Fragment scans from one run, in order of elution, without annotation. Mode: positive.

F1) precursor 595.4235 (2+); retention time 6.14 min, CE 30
{"mzs": [133.087, 145.123, 147.103, 177.114, 189.149, 191.128, 292.707, 301.123, 384.936], "intensities": [100, 58, 15, 39, 21, 19, 15, 15, 15]}

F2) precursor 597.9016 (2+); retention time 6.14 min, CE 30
{"mzs": [133.087, 135.117, 137.133, 145.124, 597.907, 599.506, 785.485, 829.529, 843.542, 873.541, 887.562, 888.582, 931.586, 975.611], "intensities": [44, 19, 19, 33, 100, 27, 21, 32, 18, 23, 31, 20, 24, 44]}

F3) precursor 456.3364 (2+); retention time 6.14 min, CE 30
{"mzs": [97.795, 101.097, 103.076, 123.040, 133.086, 134.154, 137.211, 145.123, 147.102, 191.129, 197.222, 864.736, 890.702], "intensities": [33, 39, 37, 37, 100, 31, 34, 87, 65, 43, 35, 33, 38]}

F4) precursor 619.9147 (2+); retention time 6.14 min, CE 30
{"mzs": [133.087, 145.124, 203.164, 294.317, 419.321, 449.975, 873.547, 917.578, 961.604, 1063.654, 1107.700], "intensities": [29, 26, 13, 100, 16, 13, 28, 19, 22, 24, 17]}

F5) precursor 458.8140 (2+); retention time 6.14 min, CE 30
{"mzs": [101.097, 133.087, 145.124, 189.150, 310.312, 551.347, 595.370, 609.384, 639.396, 653.407, 697.440, 698.439, 741.467, 742.470], "intensities": [57, 41, 48, 30, 68, 38, 75, 45, 57, 58, 100, 33, 92, 49]}

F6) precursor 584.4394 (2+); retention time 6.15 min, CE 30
{"mzs": [133.086, 402.358, 604.518, 648.542, 649.542, 692.569, 886.687, 930.710, 931.722, 974.742, 975.735, 1018.761, 1019.770, 1062.782], "intensities": [63, 37, 51, 42, 21, 42, 25, 68, 32, 100, 40, 66, 37, 23]}

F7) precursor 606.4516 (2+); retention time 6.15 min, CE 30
{"mzs": [334.244, 439.206, 495.268, 530.227, 546.221, 547.233, 551.328, 574.217, 736.596, 930.712, 974.739, 1018.773, 1019.763, 1062.795], "intensities": [16, 40, 100, 14, 48, 19, 16, 12, 13, 14, 14, 14, 15, 12]}

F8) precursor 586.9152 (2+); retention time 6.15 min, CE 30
{"mzs": [264.270, 379.792, 401.806, 402.308, 423.818, 424.321, 437.239, 445.829, 446.335, 467.848, 481.263, 489.859, 586.917, 736.597], "intensities": [13, 18, 39, 17, 48, 15, 11, 35, 15, 24, 13, 14, 100, 12]}

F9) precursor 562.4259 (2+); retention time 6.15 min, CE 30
{"mzs": [133.087, 516.461, 560.491, 604.517, 648.542, 692.571, 842.658, 886.682, 887.686, 930.708, 931.727, 974.740, 975.740, 1018.769], "intensities": [42, 25, 39, 45, 50, 42, 36, 52, 29, 100, 58, 94, 44, 26]}

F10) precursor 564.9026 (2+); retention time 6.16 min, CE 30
{"mzs": [379.793, 380.293, 393.210, 401.806, 402.309, 423.818, 424.320, 437.239, 445.832, 446.334, 467.845, 564.904, 736.597, 1106.823], "intensities": [30, 15, 8, 59, 26, 47, 15, 8, 25, 12, 14, 100, 10, 8]}

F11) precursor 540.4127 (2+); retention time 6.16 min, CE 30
{"mzs": [133.087, 374.327, 402.358, 516.464, 560.487, 604.516, 648.541, 692.575, 798.633, 842.666, 886.686, 887.683, 930.710, 931.715], "intensities": [53, 28, 29, 33, 49, 58, 61, 29, 29, 63, 100, 45, 75, 38]}

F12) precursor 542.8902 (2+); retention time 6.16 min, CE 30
{"mzs": [357.780, 379.792, 380.294, 401.806, 402.308, 423.818, 424.320, 437.236, 445.833, 446.336, 542.890, 692.570, 736.599, 1062.778], "intensities": [17, 36, 23, 56, 26, 30, 14, 10, 17, 9, 100, 13, 11, 12]}

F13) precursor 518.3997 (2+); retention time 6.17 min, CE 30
{"mzs": [299.063, 402.360, 516.464, 560.491, 604.517, 648.544, 754.604, 798.633, 799.637, 842.659, 843.662, 886.685, 887.689, 930.712], "intensities": [29, 27, 37, 45, 53, 34, 27, 60, 29, 97, 41, 100, 45, 30]}

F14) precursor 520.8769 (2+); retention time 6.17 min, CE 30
{"mzs": [349.184, 357.780, 379.793, 380.294, 401.806, 402.308, 423.819, 424.317, 437.237, 445.832, 520.878, 692.568, 736.601, 1018.760], "intensities": [12, 31, 55, 22, 43, 21, 37, 16, 10, 16, 100, 19, 17, 19]}

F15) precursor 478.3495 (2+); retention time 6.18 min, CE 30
{"mzs": [101.060, 101.097, 103.076, 133.086, 147.102, 159.138, 177.113, 191.128, 337.277, 380.295, 424.322, 424.822, 429.412, 544.075], "intensities": [16, 26, 36, 100, 24, 29, 18, 19, 18, 25, 52, 25, 21, 17]}

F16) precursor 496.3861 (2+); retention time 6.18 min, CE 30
{"mzs": [133.086, 374.327, 402.359, 472.439, 516.464, 560.490, 604.517, 710.581, 754.607, 798.633, 799.636, 842.660, 843.662, 886.688], "intensities": [45, 25, 30, 27, 47, 43, 33, 25, 58, 100, 47, 92, 46, 30]}

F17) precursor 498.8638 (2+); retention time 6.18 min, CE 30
{"mzs": [305.160, 357.780, 358.281, 379.793, 380.295, 401.805, 402.307, 423.819, 424.319, 498.865, 692.572, 736.602, 974.737, 975.747], "intensities": [9, 32, 13, 49, 18, 57, 21, 31, 16, 100, 17, 12, 19, 10]}

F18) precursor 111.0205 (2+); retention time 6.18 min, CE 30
{"mzs": [77.999, 79.498, 87.004, 88.004, 88.503, 89.002, 89.507, 91.006, 98.512, 99.513, 100.011, 100.510, 111.021, 113.964], "intensities": [45, 24, 100, 63, 79, 14, 40, 24, 65, 65, 53, 19, 38, 32]}

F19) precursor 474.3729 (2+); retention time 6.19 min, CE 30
{"mzs": [346.297, 360.311, 384.384, 388.342, 402.360, 472.440, 516.466, 666.555, 710.581, 754.603, 755.606, 798.630, 799.633, 842.659], "intensities": [26, 25, 25, 44, 42, 33, 41, 31, 69, 94, 43, 100, 56, 26]}

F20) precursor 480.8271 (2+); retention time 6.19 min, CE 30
{"mzs": [111.118, 159.138, 216.962, 339.291, 581.017, 625.375, 683.419, 724.857, 727.448, 771.477, 785.497, 786.493, 829.516, 830.503], "intensities": [24, 45, 23, 39, 31, 41, 84, 26, 100, 74, 45, 27, 91, 32]}

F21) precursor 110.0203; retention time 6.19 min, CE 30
{"mzs": [42.034, 68.994, 77.999, 78.999, 86.007, 87.004, 88.004, 89.009, 90.008, 96.010, 97.010, 98.014, 99.014, 110.020], "intensities": [24, 3, 37, 2, 4, 100, 19, 4, 3, 4, 5, 8, 6, 34]}

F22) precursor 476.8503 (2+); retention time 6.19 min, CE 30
{"mzs": [357.780, 358.284, 379.793, 380.294, 401.805, 402.307, 423.819, 476.851, 481.262, 692.566, 736.597, 780.619, 930.712, 931.708], "intensities": [26, 8, 66, 38, 52, 18, 8, 100, 9, 13, 14, 8, 21, 11]}

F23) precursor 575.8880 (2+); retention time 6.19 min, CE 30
{"mzs": [121.102, 123.117, 135.117, 137.133, 145.123, 149.133, 163.149, 239.238, 245.228, 263.237, 575.894, 829.511, 975.616, 1019.630], "intensities": [54, 100, 30, 48, 22, 26, 28, 27, 25, 47, 25, 23, 30, 23]}

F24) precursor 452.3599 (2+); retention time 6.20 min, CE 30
{"mzs": [133.087, 187.038, 340.361, 360.315, 384.389, 402.360, 472.437, 622.530, 666.545, 710.585, 711.582, 754.618, 755.606, 798.633], "intensities": [53, 50, 42, 31, 38, 36, 39, 32, 39, 100, 36, 88, 46, 34]}

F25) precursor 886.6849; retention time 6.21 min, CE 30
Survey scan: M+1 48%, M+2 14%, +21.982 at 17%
{"mzs": [472.436, 516.463, 548.239, 560.490, 561.492, 604.516, 605.519, 607.255, 608.260, 648.543, 649.547, 692.570, 736.592, 886.686], "intensities": [12, 24, 12, 35, 8, 36, 9, 8, 12, 31, 8, 20, 8, 100]}

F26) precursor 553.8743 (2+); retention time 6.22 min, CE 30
{"mzs": [133.086, 145.123, 159.140, 189.150, 741.470, 755.478, 785.492, 799.506, 829.514, 843.526, 844.535, 887.561, 931.588, 932.590], "intensities": [59, 81, 45, 42, 41, 45, 71, 52, 71, 45, 40, 78, 100, 43]}

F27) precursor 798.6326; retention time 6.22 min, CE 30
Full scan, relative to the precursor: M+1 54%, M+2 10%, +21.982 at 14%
{"mzs": [340.359, 384.384, 428.411, 472.437, 473.440, 516.464, 517.467, 560.490, 604.516, 605.519, 648.542, 649.549, 780.625, 798.634], "intensities": [9, 6, 5, 30, 5, 35, 6, 20, 30, 7, 22, 6, 5, 100]}

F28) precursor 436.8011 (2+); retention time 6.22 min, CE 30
{"mzs": [105.088, 133.087, 303.122, 386.153, 595.367, 639.394, 653.410, 697.435, 698.438, 741.459, 742.473], "intensities": [20, 24, 22, 20, 53, 43, 48, 91, 32, 100, 27]}

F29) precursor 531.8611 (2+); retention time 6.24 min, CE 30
{"mzs": [133.086, 145.123, 375.172, 533.374, 697.436, 711.458, 741.460, 755.472, 785.492, 799.506, 800.510, 843.531, 844.530, 887.560], "intensities": [47, 100, 45, 30, 78, 30, 67, 51, 55, 69, 47, 76, 46, 67]}

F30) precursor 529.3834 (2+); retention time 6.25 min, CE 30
{"mzs": [117.091, 133.086, 145.123, 147.102, 149.133, 158.560, 177.112, 191.128, 203.167, 223.056, 341.515, 632.306, 819.141, 1019.402], "intensities": [18, 100, 61, 38, 13, 12, 32, 23, 15, 13, 13, 16, 14, 14]}

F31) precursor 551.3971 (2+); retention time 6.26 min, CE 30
{"mzs": [123.117, 133.086, 137.134, 145.123, 147.102, 159.139, 177.113, 191.128, 239.237, 383.143, 439.204, 440.209, 495.271, 496.273], "intensities": [42, 100, 21, 29, 28, 31, 29, 23, 55, 37, 94, 40, 89, 36]}

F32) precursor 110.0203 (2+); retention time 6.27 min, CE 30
{"mzs": [77.999, 86.506, 87.004, 87.506, 88.004, 89.507, 98.014, 98.512, 99.014, 99.513, 110.020, 113.964, 131.975, 154.991], "intensities": [40, 13, 100, 5, 13, 45, 8, 66, 5, 16, 42, 27, 11, 6]}

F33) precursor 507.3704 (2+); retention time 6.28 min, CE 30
{"mzs": [133.087, 145.123, 147.103, 166.861, 189.150, 191.130, 302.437, 330.629, 450.478, 649.322], "intensities": [100, 76, 28, 25, 28, 49, 20, 23, 33, 23]}

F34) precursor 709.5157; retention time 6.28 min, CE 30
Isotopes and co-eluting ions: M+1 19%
{"mzs": [296.332, 439.205, 440.208, 472.437, 495.267, 496.271, 497.275, 516.465, 551.330, 552.333, 553.334, 560.490, 607.398, 608.394], "intensities": [24, 19, 7, 7, 100, 63, 7, 4, 52, 43, 4, 5, 14, 13]}

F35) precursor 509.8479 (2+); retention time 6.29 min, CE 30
{"mzs": [133.086, 145.123, 639.389, 653.406, 697.438, 711.449, 712.460, 725.460, 741.465, 742.483, 755.480, 799.506, 843.533, 844.534], "intensities": [41, 82, 26, 34, 64, 36, 30, 28, 67, 32, 85, 100, 61, 46]}

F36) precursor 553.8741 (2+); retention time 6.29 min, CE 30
{"mzs": [133.087, 159.139, 177.114, 220.503, 625.505, 727.438, 771.470, 785.495, 829.514, 873.543, 917.576, 931.588, 975.613, 1083.107], "intensities": [65, 76, 36, 31, 32, 32, 83, 65, 80, 77, 65, 42, 100, 29]}

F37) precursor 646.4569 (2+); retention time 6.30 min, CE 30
{"mzs": [145.123, 147.102, 177.113, 189.148, 250.254, 262.254, 263.256, 280.265, 414.122, 610.351], "intensities": [13, 11, 14, 7, 14, 100, 8, 24, 6, 7]}

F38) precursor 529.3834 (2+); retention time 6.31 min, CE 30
{"mzs": [133.087, 145.123, 159.138, 375.175, 531.375, 532.381, 533.366, 727.438, 741.465, 785.491, 829.513, 887.563, 931.580, 932.590], "intensities": [33, 35, 73, 48, 100, 30, 54, 31, 26, 57, 65, 42, 96, 47]}

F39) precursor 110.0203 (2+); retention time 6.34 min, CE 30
{"mzs": [77.500, 77.999, 86.506, 87.004, 87.506, 88.004, 89.009, 89.507, 98.512, 99.512, 110.020, 113.964, 131.975, 154.991], "intensities": [6, 45, 11, 100, 6, 9, 5, 51, 64, 12, 42, 29, 13, 7]}

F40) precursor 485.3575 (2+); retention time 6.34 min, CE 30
{"mzs": [102.092, 103.076, 129.092, 131.107, 133.086, 145.123, 147.103, 159.139, 177.114, 191.128, 203.166, 241.245, 283.266, 289.738], "intensities": [67, 57, 32, 27, 100, 70, 48, 38, 39, 25, 21, 18, 22, 18]}

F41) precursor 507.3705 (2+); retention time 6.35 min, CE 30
{"mzs": [117.091, 129.091, 131.107, 133.086, 145.123, 147.103, 159.139, 177.113, 191.129, 203.165, 220.336, 288.521, 289.427, 659.889], "intensities": [13, 11, 18, 100, 29, 36, 46, 26, 20, 19, 11, 12, 12, 14]}

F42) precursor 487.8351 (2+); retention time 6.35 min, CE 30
{"mzs": [145.123, 319.110, 375.172, 595.367, 609.384, 653.404, 697.436, 698.440, 711.453, 755.478, 756.484, 799.506, 800.504, 843.534], "intensities": [48, 33, 100, 22, 39, 57, 64, 33, 41, 64, 21, 78, 33, 35]}

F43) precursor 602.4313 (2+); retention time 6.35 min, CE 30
{"mzs": [127.730, 129.091, 131.107, 133.087, 133.100, 135.118, 145.123, 147.102, 149.133, 159.139, 177.113, 189.149, 191.129, 584.685], "intensities": [15, 18, 19, 100, 23, 31, 71, 19, 26, 18, 38, 20, 19, 16]}

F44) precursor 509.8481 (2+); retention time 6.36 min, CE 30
{"mzs": [133.086, 145.123, 159.139, 639.396, 653.417, 683.421, 741.465, 785.488, 786.494, 799.503, 843.535, 844.537, 887.558, 888.561], "intensities": [47, 27, 50, 27, 21, 50, 72, 100, 37, 26, 46, 23, 83, 58]}

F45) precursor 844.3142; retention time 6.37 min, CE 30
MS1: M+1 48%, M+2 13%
{"mzs": [91.055, 148.160, 184.074, 291.068, 309.077, 321.077, 446.439, 601.732, 617.518, 721.031], "intensities": [15, 11, 100, 18, 75, 11, 13, 11, 13, 12]}

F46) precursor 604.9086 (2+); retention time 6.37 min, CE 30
{"mzs": [133.086, 145.123, 499.214, 517.223, 527.210, 529.228, 545.220, 546.223, 555.205, 573.216, 829.524, 887.562, 989.633, 1033.659], "intensities": [7, 7, 19, 6, 6, 17, 100, 10, 8, 31, 6, 6, 5, 6]}

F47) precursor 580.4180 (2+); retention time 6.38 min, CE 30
{"mzs": [131.107, 133.086, 138.138, 145.123, 147.103, 177.113, 178.396, 189.148, 191.128, 198.774, 219.471, 233.806], "intensities": [12, 100, 14, 64, 23, 35, 12, 17, 28, 13, 14, 14]}

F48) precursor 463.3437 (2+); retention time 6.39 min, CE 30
{"mzs": [101.097, 103.076, 109.102, 131.107, 133.086, 145.123, 147.102, 159.139, 171.139, 177.114, 191.128, 203.165], "intensities": [60, 67, 42, 25, 100, 91, 44, 38, 48, 29, 29, 27]}

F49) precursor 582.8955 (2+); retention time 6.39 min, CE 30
{"mzs": [133.087, 145.123, 159.138, 177.114, 697.424, 799.505, 843.532, 885.565, 887.546, 901.574, 945.598, 989.633, 990.636, 1009.572], "intensities": [100, 71, 54, 33, 32, 54, 60, 32, 46, 46, 41, 68, 37, 36]}

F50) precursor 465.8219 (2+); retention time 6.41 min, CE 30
{"mzs": [102.091, 145.123, 159.139, 203.165, 565.361, 595.372, 609.384, 653.411, 667.430, 697.435, 711.455, 755.479, 756.483, 799.506], "intensities": [42, 47, 30, 34, 28, 26, 51, 75, 42, 57, 79, 100, 27, 62]}

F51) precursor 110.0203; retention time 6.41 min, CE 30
{"mzs": [42.034, 68.993, 77.999, 86.007, 87.004, 88.004, 89.009, 90.008, 96.010, 98.014, 99.014, 110.020], "intensities": [29, 3, 37, 3, 89, 6, 4, 5, 3, 8, 6, 100]}

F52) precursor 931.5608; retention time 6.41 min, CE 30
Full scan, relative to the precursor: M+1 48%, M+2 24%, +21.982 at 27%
{"mzs": [517.227, 561.218, 565.246, 566.253, 567.256, 575.231, 593.242, 594.246, 603.225, 620.231, 621.237, 635.251, 636.255, 653.262], "intensities": [12, 10, 100, 91, 15, 25, 37, 12, 18, 8, 26, 33, 11, 24]}

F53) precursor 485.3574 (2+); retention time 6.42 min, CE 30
{"mzs": [103.076, 115.112, 129.091, 131.107, 133.086, 133.100, 136.782, 145.123, 147.102, 159.139, 177.113, 228.842, 270.279, 746.948], "intensities": [50, 15, 12, 11, 100, 14, 11, 13, 33, 50, 19, 11, 16, 11]}

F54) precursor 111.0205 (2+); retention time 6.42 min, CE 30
{"mzs": [77.999, 87.004, 87.506, 88.004, 88.503, 89.507, 98.512, 99.014, 99.512, 100.011, 111.020, 113.964, 131.974, 154.991], "intensities": [41, 100, 9, 16, 10, 51, 58, 7, 19, 8, 8, 28, 10, 6]}

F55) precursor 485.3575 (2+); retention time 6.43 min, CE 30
{"mzs": [133.086, 159.139, 319.112, 375.172, 487.094, 487.362, 488.491, 639.395, 683.419, 697.438, 741.464, 785.489, 799.503, 843.527], "intensities": [33, 35, 36, 96, 48, 79, 81, 40, 43, 31, 100, 60, 33, 70]}

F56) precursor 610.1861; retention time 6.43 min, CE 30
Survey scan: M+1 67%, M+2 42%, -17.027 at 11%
{"mzs": [73.047, 91.058, 114.074, 149.045, 167.056, 221.085, 239.096, 281.052, 285.011, 299.063, 344.978, 355.071, 356.072, 418.997], "intensities": [25, 37, 37, 16, 20, 24, 44, 11, 70, 44, 11, 100, 20, 22]}

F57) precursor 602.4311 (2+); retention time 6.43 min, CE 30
{"mzs": [133.087, 133.101, 135.117, 137.132, 145.123, 147.103, 149.133, 159.140, 177.113, 261.224, 263.238, 874.523], "intensities": [100, 27, 42, 15, 16, 19, 21, 41, 23, 16, 21, 16]}

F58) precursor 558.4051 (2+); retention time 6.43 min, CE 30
{"mzs": [117.091, 131.108, 133.087, 142.123, 145.111, 145.122, 147.102, 159.140, 177.113, 189.150, 203.164, 254.298, 539.524], "intensities": [17, 17, 100, 9, 12, 52, 26, 13, 25, 14, 13, 9, 17]}

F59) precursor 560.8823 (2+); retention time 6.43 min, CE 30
{"mzs": [133.087, 145.123, 147.103, 177.112, 189.149, 755.476, 799.506, 843.528, 844.533, 857.552, 901.579, 902.577, 945.603, 989.626], "intensities": [75, 100, 36, 31, 31, 71, 88, 72, 38, 39, 92, 33, 80, 33]}

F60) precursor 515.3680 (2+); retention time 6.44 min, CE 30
{"mzs": [117.091, 124.081, 133.087, 155.100, 177.113, 221.139], "intensities": [8, 12, 100, 8, 38, 9]}

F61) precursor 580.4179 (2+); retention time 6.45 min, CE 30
{"mzs": [129.092, 130.087, 131.107, 133.086, 134.090, 142.123, 145.123, 147.102, 159.138, 161.118, 177.113, 189.150, 191.129, 203.166], "intensities": [8, 11, 12, 100, 6, 12, 26, 32, 37, 7, 32, 6, 19, 10]}

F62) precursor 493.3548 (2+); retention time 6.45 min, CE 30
{"mzs": [117.091, 123.661, 130.087, 131.070, 133.086, 134.089, 144.202, 155.098, 176.834, 177.063, 177.112], "intensities": [8, 6, 7, 7, 100, 10, 6, 6, 6, 7, 31]}

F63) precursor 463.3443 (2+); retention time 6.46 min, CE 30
{"mzs": [97.102, 101.060, 101.097, 103.075, 123.117, 133.086, 145.122, 147.102, 159.139, 171.138, 177.113, 181.738, 200.788, 748.780], "intensities": [12, 12, 15, 49, 13, 100, 13, 22, 39, 20, 16, 11, 11, 11]}

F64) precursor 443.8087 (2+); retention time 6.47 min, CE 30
{"mzs": [101.096, 103.076, 145.123, 159.139, 565.360, 609.386, 610.391, 623.399, 653.411, 667.426, 711.452, 712.456, 755.480, 756.481], "intensities": [24, 23, 24, 27, 40, 72, 23, 29, 58, 50, 100, 33, 84, 28]}

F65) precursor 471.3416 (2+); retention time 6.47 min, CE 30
{"mzs": [102.068, 102.985, 108.505, 117.092, 124.081, 131.070, 133.087, 146.095, 155.099, 158.270, 177.113, 221.141, 268.910, 565.919], "intensities": [20, 6, 6, 7, 13, 6, 100, 6, 8, 5, 30, 7, 6, 5]}

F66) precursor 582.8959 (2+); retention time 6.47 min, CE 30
{"mzs": [133.087, 159.139, 683.411, 777.033, 785.502, 829.513, 830.515, 873.536, 887.563, 931.586, 932.594, 989.632, 1033.648, 1034.637], "intensities": [67, 61, 31, 33, 46, 36, 36, 30, 67, 100, 29, 55, 71, 49]}

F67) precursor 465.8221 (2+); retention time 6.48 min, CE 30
{"mzs": [133.087, 159.139, 203.164, 595.366, 639.395, 640.399, 653.411, 697.428, 699.415, 741.461, 742.470, 755.476, 799.502, 800.504], "intensities": [25, 36, 26, 37, 39, 26, 35, 95, 24, 98, 37, 57, 100, 42]}

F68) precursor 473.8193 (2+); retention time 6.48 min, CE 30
{"mzs": [133.087, 144.078, 177.112, 298.311, 361.156, 525.294, 569.319, 613.342, 657.364, 701.385, 753.502, 754.496, 789.448, 790.454], "intensities": [42, 11, 15, 24, 11, 16, 32, 24, 37, 11, 29, 12, 100, 37]}

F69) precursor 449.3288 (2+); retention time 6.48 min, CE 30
{"mzs": [95.605, 102.068, 119.087, 122.581, 124.081, 131.070, 133.086, 175.098, 177.113, 352.057, 369.299, 595.360], "intensities": [6, 14, 7, 8, 7, 11, 100, 8, 29, 6, 11, 9]}

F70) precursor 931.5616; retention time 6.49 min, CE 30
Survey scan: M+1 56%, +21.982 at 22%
{"mzs": [517.225, 561.215, 565.246, 566.253, 567.257, 575.230, 593.241, 594.245, 603.226, 621.236, 625.267, 635.252, 636.255, 653.262], "intensities": [12, 12, 100, 92, 15, 24, 37, 10, 18, 25, 8, 32, 9, 26]}

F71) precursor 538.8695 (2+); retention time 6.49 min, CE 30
{"mzs": [145.123, 282.277, 283.282, 299.063, 300.063, 301.060, 346.977, 425.243, 426.250, 755.477, 799.502, 813.520, 857.552, 901.582], "intensities": [15, 28, 31, 18, 18, 25, 13, 100, 28, 21, 20, 14, 14, 19]}

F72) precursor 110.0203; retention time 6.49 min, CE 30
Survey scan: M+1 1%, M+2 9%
{"mzs": [42.034, 68.993, 77.999, 86.007, 87.004, 88.004, 89.008, 90.008, 96.010, 98.014, 99.014, 110.020], "intensities": [29, 3, 44, 4, 100, 5, 2, 3, 4, 4, 4, 38]}

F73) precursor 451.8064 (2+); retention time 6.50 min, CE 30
{"mzs": [133.086, 187.037, 481.268, 525.290, 569.315, 570.321, 613.341, 650.809, 657.369, 709.472, 745.422, 746.427, 753.501, 885.583], "intensities": [49, 12, 12, 27, 39, 19, 44, 12, 22, 16, 100, 28, 19, 23]}

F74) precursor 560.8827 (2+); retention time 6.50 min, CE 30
{"mzs": [120.081, 145.123, 159.139, 210.187, 256.191, 279.171, 488.350, 785.488, 843.534, 887.550, 888.559, 931.581, 945.614, 989.629], "intensities": [58, 35, 47, 60, 45, 100, 37, 62, 64, 72, 35, 44, 36, 71]}

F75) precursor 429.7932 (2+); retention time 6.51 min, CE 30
{"mzs": [133.087, 165.092, 177.113, 359.029, 360.030, 481.265, 525.291, 569.319, 613.345, 665.446, 701.395, 702.393, 703.398, 841.554], "intensities": [21, 23, 11, 21, 8, 12, 28, 32, 19, 14, 100, 28, 8, 21]}

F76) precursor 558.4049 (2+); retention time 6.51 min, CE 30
{"mzs": [117.092, 129.092, 130.087, 131.107, 133.086, 142.124, 145.123, 147.102, 159.139, 177.113, 191.129, 203.166, 539.526, 540.538], "intensities": [11, 8, 10, 10, 100, 8, 18, 28, 36, 28, 16, 8, 16, 7]}

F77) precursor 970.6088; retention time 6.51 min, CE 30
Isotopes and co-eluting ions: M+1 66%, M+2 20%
{"mzs": [535.233, 605.305, 632.289, 633.296, 634.299, 664.312, 692.310, 693.314, 883.598, 884.594, 911.595, 912.600], "intensities": [3, 6, 64, 100, 19, 4, 34, 9, 6, 3, 20, 8]}

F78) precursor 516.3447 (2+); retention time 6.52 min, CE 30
{"mzs": [120.081, 139.112, 145.123, 156.139, 174.129, 210.186, 228.196, 233.166, 238.181, 256.193, 279.172, 287.214, 333.219, 813.525], "intensities": [100, 21, 12, 14, 15, 61, 22, 10, 16, 21, 24, 17, 17, 9]}

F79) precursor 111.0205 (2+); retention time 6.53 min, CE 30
{"mzs": [77.999, 78.500, 87.004, 87.506, 88.004, 89.507, 90.009, 98.512, 99.014, 99.513, 111.021, 113.964, 131.975, 154.991], "intensities": [43, 4, 100, 9, 10, 43, 6, 57, 7, 13, 7, 33, 12, 7]}

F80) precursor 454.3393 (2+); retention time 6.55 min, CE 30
{"mzs": [103.039, 103.076, 131.071, 133.086, 147.066, 147.103, 163.097, 165.113, 175.096, 177.113, 187.037, 251.151, 297.156, 313.274], "intensities": [100, 13, 25, 39, 8, 7, 10, 5, 17, 20, 19, 9, 9, 6]}

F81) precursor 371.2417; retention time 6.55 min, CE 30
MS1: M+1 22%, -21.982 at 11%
{"mzs": [57.070, 73.047, 89.060, 91.058, 101.042, 226.209, 285.010, 313.236, 371.241], "intensities": [2, 3, 2, 3, 1, 1, 4, 2, 100]}

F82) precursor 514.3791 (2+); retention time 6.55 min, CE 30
{"mzs": [131.107, 133.086, 145.123, 147.102, 159.139, 177.113, 189.149, 191.129, 203.165, 205.145, 230.464, 337.273, 369.356, 543.264], "intensities": [16, 100, 76, 44, 32, 30, 17, 37, 16, 28, 16, 17, 21, 18]}

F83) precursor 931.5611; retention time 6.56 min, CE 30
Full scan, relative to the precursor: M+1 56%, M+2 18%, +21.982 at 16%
{"mzs": [517.225, 561.215, 565.246, 566.253, 567.257, 575.231, 593.241, 594.245, 603.225, 621.236, 625.268, 635.252, 636.255, 653.262], "intensities": [12, 11, 100, 88, 15, 24, 37, 12, 18, 26, 9, 33, 9, 26]}

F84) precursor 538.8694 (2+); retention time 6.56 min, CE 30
{"mzs": [149.046, 159.139, 282.277, 283.049, 283.283, 299.063, 300.065, 301.061, 697.439, 741.463, 843.523, 887.560, 901.579, 945.592], "intensities": [47, 38, 92, 40, 98, 59, 53, 100, 46, 60, 82, 48, 44, 80]}

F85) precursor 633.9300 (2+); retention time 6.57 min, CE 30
{"mzs": [133.086, 145.123, 159.139, 580.519, 843.536, 887.564, 901.573, 945.605, 989.629, 990.636, 1033.665, 1091.693, 1135.731, 1136.715], "intensities": [80, 57, 54, 33, 50, 74, 65, 65, 100, 54, 41, 78, 57, 50]}

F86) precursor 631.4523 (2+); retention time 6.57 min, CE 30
{"mzs": [133.086, 145.123, 147.102, 159.139, 160.185, 177.113, 184.279, 191.129, 203.166, 207.216], "intensities": [100, 33, 30, 20, 10, 36, 9, 13, 18, 9]}

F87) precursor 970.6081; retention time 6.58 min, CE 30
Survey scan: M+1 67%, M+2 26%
{"mzs": [535.235, 605.305, 632.289, 633.295, 634.299, 664.314, 692.310, 693.314, 883.598, 884.601, 911.594, 912.596, 942.611], "intensities": [3, 7, 65, 100, 21, 4, 34, 9, 6, 3, 20, 9, 2]}

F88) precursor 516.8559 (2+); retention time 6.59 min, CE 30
{"mzs": [145.123, 159.139, 203.166, 697.439, 711.453, 741.470, 755.480, 799.509, 800.510, 813.519, 843.532, 857.546, 901.573, 902.576], "intensities": [49, 67, 35, 51, 57, 35, 95, 80, 47, 38, 33, 76, 100, 49]}

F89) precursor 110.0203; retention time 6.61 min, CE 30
{"mzs": [42.034, 68.993, 77.999, 86.007, 87.004, 88.004, 89.008, 90.008, 96.010, 98.014, 99.014, 110.020], "intensities": [27, 3, 44, 4, 100, 4, 2, 4, 3, 4, 5, 60]}

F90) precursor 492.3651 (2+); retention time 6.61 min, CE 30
{"mzs": [103.076, 109.815, 133.086, 133.341, 145.123, 147.103, 159.139, 177.113, 203.166, 265.200, 270.409, 278.793], "intensities": [75, 22, 100, 20, 61, 48, 92, 28, 32, 23, 22, 23]}

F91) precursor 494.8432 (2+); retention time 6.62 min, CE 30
{"mzs": [133.086, 159.139, 383.140, 439.203, 623.397, 667.429, 711.458, 712.456, 755.478, 769.503, 813.520, 814.524, 857.547, 858.552], "intensities": [23, 31, 73, 100, 27, 25, 50, 27, 51, 35, 55, 22, 52, 27]}

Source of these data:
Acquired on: Thermo Orbitrap Exploris 120
Material: sterilized milk culture
Treatment: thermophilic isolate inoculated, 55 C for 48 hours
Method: positive ion mode
Strain: isolate FR1
Group: thermophile
This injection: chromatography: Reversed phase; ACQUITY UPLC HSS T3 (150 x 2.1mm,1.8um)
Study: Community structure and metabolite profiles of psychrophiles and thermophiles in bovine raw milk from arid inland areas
